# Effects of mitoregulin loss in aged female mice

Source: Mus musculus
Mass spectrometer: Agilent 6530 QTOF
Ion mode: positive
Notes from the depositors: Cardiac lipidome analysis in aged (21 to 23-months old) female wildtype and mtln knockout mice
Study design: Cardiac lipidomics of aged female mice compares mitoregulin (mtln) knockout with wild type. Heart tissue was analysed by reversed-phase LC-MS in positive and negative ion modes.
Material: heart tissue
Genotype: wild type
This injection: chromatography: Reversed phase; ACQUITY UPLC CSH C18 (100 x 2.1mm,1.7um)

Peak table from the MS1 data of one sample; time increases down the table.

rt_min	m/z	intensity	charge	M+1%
6.36	786.541	3.8e3	-	-
6.37	779.544	7.9e3	-	-
6.37	1289.941	4.8e3	1	90
6.37	502.319	2.4e3	-	-
6.38	878.571	1.1e4	1	48
6.38	906.600	6.9e3	1	58
6.38	540.412	3.3e3	-	-
6.38	539.915	3.0e3	1	33
6.38	848.580	2.9e3	1	57
6.39	880.585	2.0e4	1	55
6.39	882.596	1.4e4	1	50
6.39	394.347	4.7e3	1	36
6.39	817.558	3.2e3	-	-
6.39	1640.071	2.9e3	1	85
6.39	345.605	2.9e3	3	72
6.39	692.523	2.8e3	1	48
6.41	1034.797	1.5e4	1	64
6.41	889.640	4.7e3	1	63
6.41	1636.121	4.0e3	1	95
6.41	850.249	3.3e3	1	85
6.41	767.556	2.5e3	-	-
6.41	769.556	2.1e3	-	-
6.42	1598.041	9.9e3	1	101
6.42	1568.065	9.7e3	1	94
6.42	875.626	6.1e3	1	58
6.42	1544.065	4.7e3	1	89
6.42	826.493	3.4e3	-	-
6.42	827.506	1.9e3	-	-
6.43	1594.081	2.6e4	1	100
6.43	1616.065	6.5e3	1	95
6.43	1586.108	6.3e3	1	91
6.43	1644.091	3.5e3	1	88
6.43	1562.108	3.3e3	1	84
6.43	715.573	3.2e3	1	47
6.43	1590.058	2.9e3	1	94
6.44	837.619	2.3e4	1	54
6.44	719.569	2.1e4	1	45
6.44	419.314	8.5e3	2	49
6.44	1612.122	8.4e3	1	98
6.44	1606.075	3.3e3	1	97
6.44	798.562	2.6e3	-	-
6.44	1663.134	2.1e3	1	78
6.45	802.537	1.8e4	1	52
6.45	738.514	1.2e4	1	42
6.45	844.532	5.9e3	1	54
6.45	1638.125	4.1e3	1	83
6.45	746.514	1.9e3	-	-
6.46	368.388	2.4e4	1	27
6.46	455.493	8.7e3	1	32
6.46	469.509	4.9e3	1	35
6.46	1624.111	2.9e3	1	78
6.46	1642.070	2.1e3	1	87
6.48	734.574	2.4e3	1	49
6.49	854.567	2.1e4	1	54
6.49	813.554	3.6e3	-	-
6.49	870.538	3.2e3	1	56
6.49	824.582	3.1e3	1	55
6.49	866.590	2.0e3	1	66
6.49	124.087	1.8e3	-	-
6.50	840.554	1.8e4	1	58
6.50	747.518	1.1e4	1	48
6.50	575.504	6.6e3	1	46
6.50	846.589	4.6e3	1	63
6.50	721.505	3.0e3	-	-
6.50	385.347	2.7e3	-	-
6.50	754.455	2.0e3	1	64
6.51	760.569	4.2e3	1	55
6.51	718.538	4.1e3	-	-
6.51	560.399	2.0e3	2	69
6.52	698.391	2.5e4	1	55
6.54	681.365	3.5e3	1	53
6.54	1600.116	2.9e3	1	111
6.54	1538.106	1.9e3	1	90
6.55	750.509	8.4e3	1	46
6.55	1588.116	4.3e3	-	-
6.55	752.540	2.2e3	-	-
6.55	794.062	2.2e3	-	-
6.56	836.557	1.1e4	-	-
6.56	1564.127	9.6e3	1	94
6.56	850.595	5.7e3	1	58
6.56	448.335	5.6e3	2	57
6.56	1597.122	2.5e3	-	-
6.57	895.661	1.1e4	1	56
6.57	805.055	6.5e3	1	27
6.57	872.543	6.4e3	1	59
6.57	890.552	3.0e3	1	48
6.57	862.517	2.4e3	1	69
6.58	1463.029	6.2e3	1	80
6.58	889.531	4.7e3	-	-
6.58	954.448	3.5e3	1	53
6.59	844.577	7.8e3	-	-
6.59	682.471	2.6e3	-	-
6.59	874.563	2.0e3	-	-
6.61	754.562	9.4e3	1	54
6.61	681.478	4.5e3	-	-
6.61	762.536	2.0e3	-	-
6.61	727.537	1.9e3	-	-
6.61	703.456	1.8e3	-	-
6.62	982.661	2.6e3	1	62
6.62	846.567	2.1e3	-	-
6.62	817.054	1.9e3	-	-
6.63	740.559	1.4e4	1	54
6.63	738.509	8.5e3	1	53
6.63	786.533	6.2e3	-	-
6.64	838.569	7.2e3	1	50
6.64	186.058	6.0e3	-	-
6.64	904.580	3.1e3	-	-
6.65	882.600	2.3e4	1	56
6.65	787.068	8.2e3	2	113
6.65	525.047	7.3e3	3	106
6.65	636.497	3.4e3	1	34
6.65	866.592	2.6e3	1	57
6.65	800.558	2.1e3	-	-
6.65	494.565	1.9e3	-	-
6.67	517.904	2.8e4	2	67
6.67	766.559	1.5e4	1	43
6.67	1034.797	1.3e4	1	60
6.67	747.534	2.9e3	1	44
6.68	822.600	2.5e4	1	50
6.68	858.599	1.6e4	1	56
6.68	426.323	5.9e3	2	52
6.68	896.541	3.1e3	-	-
6.68	777.055	2.5e3	-	-
6.68	752.547	2.4e3	-	-
6.69	851.635	1.9e4	1	55
6.69	1588.125	9.6e3	1	97
6.69	742.560	9.3e3	1	42
6.69	570.548	8.0e3	1	37
6.69	926.572	5.6e3	1	57
6.69	1570.087	5.4e3	1	91
6.69	1582.092	5.0e3	1	100
6.69	1620.108	3.8e3	1	81
6.69	1562.109	3.8e3	-	-
6.69	716.557	3.1e3	-	-
6.69	1552.106	3.0e3	-	-
6.69	1595.090	2.6e3	-	-
6.70	1634.109	1.5e4	1	117
6.70	1596.103	8.1e3	1	96
6.70	1548.115	7.3e3	1	90
6.70	818.064	6.8e3	-	-
6.70	1623.129	6.2e3	2	151
6.70	1220.342	4.6e3	2	146
6.70	1600.122	4.5e3	1	87
6.70	907.689	4.4e3	1	71
6.70	893.673	2.7e3	-	-
6.74	809.229	2.3e4	-	-
6.75	127.513	1.1e4	-	-
6.75	127.619	1.1e4	-	-
6.75	127.407	9.4e3	-	-
6.75	127.726	8.6e3	-	-
6.75	127.833	5.9e3	-	-
6.75	127.300	4.6e3	-	-
6.75	127.939	3.4e3	-	-
6.77	928.591	1.5e4	1	51
6.77	1547.090	4.1e3	-	-
6.78	740.524	1.8e4	1	47
6.81	1512.110	1.5e4	1	84
6.81	802.569	5.6e3	1	63
6.81	1221.846	2.5e3	-	-
6.82	1636.126	1.2e4	1	85
6.82	1544.209	7.3e3	1	103
6.82	1634.616	3.8e3	1	81
6.82	1212.839	3.5e3	-	-
6.82	1626.133	2.8e3	1	102
6.82	1619.133	2.7e3	-	-
6.82	908.684	2.5e3	-	-
6.83	778.572	1.7e4	1	47
6.83	582.474	1.3e4	1	38
6.83	1636.634	6.4e3	2	153
6.83	1210.816	4.9e3	1	88
6.83	1231.337	4.2e3	2	141
6.83	1647.127	3.2e3	2	125
6.83	1584.132	2.3e3	1	112
6.83	1610.136	2.3e3	1	88
6.84	1604.111	7.4e3	1	103
6.84	936.620	5.7e3	1	71
6.84	1535.148	3.9e3	1	98
6.86	834.952	1.7e4	-	-
6.86	844.530	1.3e4	1	52
6.86	1660.128	8.2e3	1	119
6.86	746.514	7.0e3	1	52
6.86	737.641	6.9e3	-	-
6.86	1244.344	6.3e3	2	137
6.86	1660.632	3.4e3	2	290
6.86	1236.351	3.1e3	2	114
6.86	1577.130	2.7e3	-	-
6.86	1622.127	2.5e3	-	-
6.87	812.578	7.2e3	-	-
6.87	1644.126	6.0e3	-	-
6.87	760.623	4.0e3	-	-
6.87	1257.351	3.8e3	2	151
6.87	1602.129	2.8e3	1	84
6.87	843.580	2.6e3	2	65
6.87	1686.138	2.4e3	1	122
6.87	728.525	2.1e3	-	-
6.87	1562.157	2.0e3	-	-
6.88	870.542	8.9e3	1	54
6.88	1669.129	7.5e3	-	-
6.88	841.561	6.6e3	2	62
6.88	846.554	4.2e3	-	-
6.88	1600.121	3.6e3	-	-
6.88	831.071	3.4e3	-	-
6.88	815.558	2.6e3	-	-
6.88	1646.126	2.1e3	-	-
6.88	725.556	2.1e3	-	-
6.88	186.057	2.0e3	-	-
6.88	1690.125	1.9e3	1	83
6.88	1249.359	1.9e3	2	156
6.89	130.158	2.2e4	1	11
6.89	751.583	2.0e4	-	-
6.89	1538.115	1.8e4	1	100
6.89	118.086	9.2e3	-	-
6.89	698.391	9.1e3	1	51
6.89	695.486	7.1e3	2	88
6.89	134.117	5.9e3	-	-
6.89	288.289	4.6e3	-	-
6.89	1672.091	3.8e3	-	-
6.89	1541.119	3.8e3	1	39
6.89	776.550	3.0e3	1	53
6.89	151.096	2.3e3	-	-
6.89	194.118	2.2e3	-	-
6.89	824.606	2.0e3	-	-
6.90	794.571	2.1e4	1	46
6.90	752.576	1.5e4	1	35
6.90	754.544	1.1e4	1	43
6.90	818.593	8.9e3	1	53
6.90	609.327	8.5e3	1	49
6.90	195.122	7.2e3	-	-
6.90	239.148	6.9e3	-	-
6.90	787.068	6.5e3	1	55
6.90	224.128	5.5e3	-	-
6.90	376.297	4.7e3	2	46
6.90	525.047	4.0e3	3	132
6.90	283.174	2.7e3	-	-
6.90	415.210	2.4e3	-	-
6.90	316.320	2.4e3	-	-
6.90	256.176	2.3e3	-	-
6.90	947.685	2.3e3	-	-
6.90	222.112	2.2e3	-	-
6.90	745.559	2.1e3	-	-
6.90	1610.108	2.1e3	-	-
6.90	432.241	2.0e3	-	-
6.91	735.543	1.5e4	1	21
6.91	884.619	4.9e3	1	65
6.91	368.388	3.9e3	-	-
6.91	1594.083	3.1e3	1	52
6.91	338.340	2.3e3	-	-
6.91	344.228	2.3e3	-	-
6.91	1693.124	2.1e3	1	96
6.93	1596.101	2.4e4	1	106
6.93	569.333	1.5e4	1	54
6.93	1600.072	1.2e4	1	91
6.93	1618.121	5.7e3	1	93
6.93	1537.062	2.3e3	-	-
6.94	627.535	2.0e4	1	43
6.94	1514.116	1.4e4	1	92
6.94	787.537	1.2e4	1	52
6.94	1496.070	7.8e3	1	83
6.94	1569.097	6.8e3	-	-
6.94	794.062	2.0e3	-	-
6.94	958.633	1.8e3	1	68
6.95	1568.123	1.5e4	-	-
6.95	1670.130	6.1e3	1	60
6.95	883.688	2.7e3	-	-
6.95	869.671	1.9e3	1	59
6.96	1651.083	2.5e4	1	102
6.96	851.627	8.2e3	1	57
6.96	1551.053	6.3e3	1	64
6.96	560.905	4.2e3	2	72
6.96	1120.801	3.5e3	1	73
6.96	1623.113	2.8e3	-	-
6.96	624.417	2.3e3	-	-
6.96	623.503	2.1e3	-	-
6.97	766.747	2.9e4	-	-
6.97	1550.087	1.7e4	-	-
6.97	766.870	1.2e4	-	-
6.97	865.642	7.0e3	1	83
6.97	798.567	2.8e3	1	64
6.99	840.577	1.6e4	1	52
7.00	930.605	8.6e3	1	55
7.01	930.610	8.5e3	1	55
7.01	659.494	5.4e3	2	75
7.01	1642.170	4.6e3	1	53
7.01	1486.036	2.1e3	-	-
7.01	913.586	1.9e3	-	-
7.01	755.593	1.8e3	-	-
7.02	722.513	2.3e4	1	48
7.02	748.528	2.2e4	-	-
7.02	906.487	1.1e4	1	54
7.02	740.547	4.7e3	1	47
7.02	1595.115	3.6e3	-	-
7.02	1512.058	2.5e3	-	-
7.03	810.949	1.3e4	-	-
7.03	1576.107	8.8e3	-	-
7.03	736.579	4.1e3	1	46
7.03	818.582	4.0e3	1	66
7.03	1577.079	3.7e3	-	-
7.03	1677.097	3.2e3	1	115
7.05	1513.054	8.1e3	1	87
7.05	742.573	7.0e3	1	48
7.05	754.571	4.3e3	1	52
7.05	596.488	3.6e3	-	-
7.06	1602.115	1.0e4	-	-
7.06	891.661	5.3e3	1	60
7.06	1622.127	5.2e3	1	95
7.06	1538.074	2.4e3	-	-
7.06	1627.113	2.3e3	-	-
7.07	1522.087	1.9e4	1	88
7.07	774.544	1.1e4	-	-
7.07	863.567	5.7e3	1	53
7.07	877.644	5.6e3	1	59
7.07	910.581	3.8e3	1	56
7.07	1621.120	2.5e3	-	-
7.08	880.591	2.0e4	1	49
7.08	751.558	1.1e4	-	-
7.08	1604.084	3.6e3	-	-
7.08	700.571	3.4e3	-	-
7.10	1624.149	9.2e3	1	92
7.12	1507.095	2.9e4	1	90
7.12	760.920	2.5e4	-	-
7.12	771.527	4.4e3	-	-
7.12	752.563	4.0e3	1	38
7.12	661.362	1.9e3	1	57
7.13	1595.152	3.3e3	-	-
7.13	589.925	2.3e3	2	72
7.14	1570.116	1.0e4	-	-
7.14	796.564	6.4e3	-	-
7.14	1538.112	3.2e3	-	-
7.14	845.671	2.2e3	-	-
7.14	473.317	2.2e3	-	-
7.14	770.062	2.1e3	-	-
7.15	607.390	4.4e3	1	50
7.15	1178.788	2.4e3	1	94
7.15	619.440	2.3e3	3	118
7.15	1344.000	1.9e3	1	76
7.16	1610.145	1.9e4	1	97
7.16	624.417	5.8e3	1	44
7.16	701.573	3.0e3	1	48
7.16	936.596	2.7e3	1	62
7.16	884.616	2.2e3	-	-
7.16	777.562	2.1e3	-	-
7.18	694.495	4.9e3	1	49
7.18	708.512	4.8e3	1	50
7.18	659.519	2.4e3	-	-
7.19	1604.160	2.7e4	1	90
7.19	838.569	1.5e4	1	50
7.19	842.571	1.4e4	1	49
7.19	724.528	1.2e4	1	47
7.19	1498.083	9.9e3	1	86
7.19	1530.070	8.9e3	1	95
7.19	1636.161	6.6e3	1	104
7.19	1640.161	5.8e3	1	92
7.19	1627.157	4.4e3	1	131
7.19	731.586	2.5e3	-	-
7.19	800.567	1.9e3	1	61
7.20	1601.165	2.1e4	1	60
7.20	1524.099	1.5e4	1	95
7.20	1561.105	5.5e3	1	63
7.20	691.538	2.2e3	-	-
7.20	826.586	2.0e3	-	-
7.20	854.566	1.9e3	1	58
7.21	1608.158	1.1e4	1	80
7.21	1480.047	3.5e3	1	75
7.22	1613.160	1.0e4	-	-
7.22	827.614	2.1e3	-	-
7.22	736.534	2.0e3	-	-
7.23	1553.134	4.1e3	-	-
7.23	1204.800	2.0e3	1	94
7.25	1584.160	2.0e4	1	88
7.25	828.552	5.3e3	1	56
7.25	1506.072	4.1e3	1	95
7.25	604.538	2.2e3	-	-
7.26	610.405	3.3e3	2	88
7.27	567.912	1.8e4	2	68
7.27	659.494	1.2e4	2	84
7.27	995.606	9.4e3	1	60
7.27	1134.814	6.8e3	1	79
7.27	856.581	3.8e3	1	58
7.27	509.504	3.2e3	1	36
7.27	283.174	2.6e3	-	-
7.28	788.546	2.0e4	1	49
7.28	450.430	1.3e4	1	34
7.28	1626.164	5.7e3	1	78
7.28	439.999	3.2e3	3	91
7.28	853.642	3.0e3	-	-
7.28	1317.974	2.8e3	1	78
7.29	775.588	2.5e4	1	54
7.29	1545.187	1.6e4	1	88
7.29	906.608	1.2e4	1	50
7.29	840.589	6.6e3	1	52
7.29	1511.169	4.7e3	1	105
7.29	889.580	3.2e3	1	55
7.31	1561.182	1.7e4	1	88
7.31	1519.152	1.7e4	1	83
7.31	1506.203	1.2e4	-	-
7.31	1537.182	1.2e4	-	-
7.31	1571.191	6.0e3	-	-
7.31	1564.155	4.3e3	-	-
7.31	1482.060	2.9e3	1	90
7.32	743.605	2.7e4	1	51
